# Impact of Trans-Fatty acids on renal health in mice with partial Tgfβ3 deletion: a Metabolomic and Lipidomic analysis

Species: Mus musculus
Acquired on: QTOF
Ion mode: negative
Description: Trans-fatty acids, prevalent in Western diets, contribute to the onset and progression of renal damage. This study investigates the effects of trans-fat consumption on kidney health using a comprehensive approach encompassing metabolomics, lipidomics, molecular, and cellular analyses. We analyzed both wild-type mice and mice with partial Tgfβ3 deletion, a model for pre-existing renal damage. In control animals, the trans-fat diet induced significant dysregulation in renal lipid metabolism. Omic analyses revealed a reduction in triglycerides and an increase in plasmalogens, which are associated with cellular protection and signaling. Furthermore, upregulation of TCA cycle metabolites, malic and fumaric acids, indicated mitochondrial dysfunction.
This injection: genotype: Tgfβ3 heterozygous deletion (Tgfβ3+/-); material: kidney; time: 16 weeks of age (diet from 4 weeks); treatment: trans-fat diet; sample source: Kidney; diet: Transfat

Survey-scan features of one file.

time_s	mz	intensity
412	680.059	3.1e3
412	134.968	9.3e2
414	670.029	1.8e3
414	202.929	8.9e2
416	433.966	1.3e3
417	196.970	1.5e3
417	745.048	1.3e3
417	194.923	1.1e3
418	242.977	9.4e2
419	577.085	1.8e3
419	327.960	1.1e3
420	218.868	1.2e3
422	834.547	1.5e3
422	176.953	1.1e3
423	726.120	1.2e3
423	182.897	1.0e3
423	151.894	8.9e2
424	235.926	2.2e3
426	281.967	1.0e3
426	248.966	9.8e2
429	607.041	1.8e3
429	832.534	1.3e3
429	221.976	9.5e2
433	310.965	1.7e3
433	158.940	1.0e3
434	128.932	9.7e2
436	357.027	1.8e3
436	338.875	1.4e3
437	188.948	9.0e2
439	191.954	2.1e3
439	352.859	2.0e3
440	236.952	1.4e3
440	381.233	8.9e2
441	402.976	1.1e3
442	352.864	1.6e3
442	431.045	8.9e2
446	578.085	9.1e2
447	814.522	1.5e3
448	420.847	1.0e3
450	119.010	8.8e2
451	813.512	9.5e2
452	117.931	1.3e3
453	237.020	1.3e3
453	255.943	1.1e3
453	176.955	9.1e2
456	812.508	1.8e3
456	176.951	9.5e2
458	285.928	1.0e3
458	757.076	9.1e2
459	160.990	1.8e3
459	282.011	1.6e3
461	283.008	1.0e3
461	120.938	9.4e2
463	736.519	1.8e3
464	756.482	9.8e2
467	430.048	1.2e3
468	860.561	1.1e3
468	386.983	9.2e2
471	770.497	1.0e3
472	299.936	3.0e3
473	204.957	9.0e2
474	225.005	1.1e3
475	193.030	1.2e3
475	196.919	9.2e2
476	756.076	1.7e3
476	340.985	1.3e3
477	320.887	2.2e3
477	310.965	1.4e3
477	368.006	8.8e2
479	401.975	1.0e3
479	183.011	9.8e2
480	858.547	1.3e3
480	221.968	1.1e3
482	281.967	9.7e2
482	437.950	9.1e2
482	134.969	8.8e2
487	152.898	1.0e3
487	291.883	8.8e2
490	225.917	1.4e3
494	725.122	1.9e3
495	288.936	1.5e3
495	281.967	1.1e3
496	746.046	1.4e3
498	758.497	1.1e3
498	151.896	1.0e3
499	830.554	1.2e3
499	221.975	9.3e2
499	284.987	8.9e2
501	119.010	8.8e2
504	755.078	2.1e3
505	180.917	1.6e3
505	174.878	1.0e3
506	744.048	1.8e3
506	327.960	9.2e2
507	797.516	1.0e3
507	221.968	9.5e2
509	727.118	1.2e3
510	218.983	9.4e2
512	699.123	9.7e2
513	796.513	2.2e3
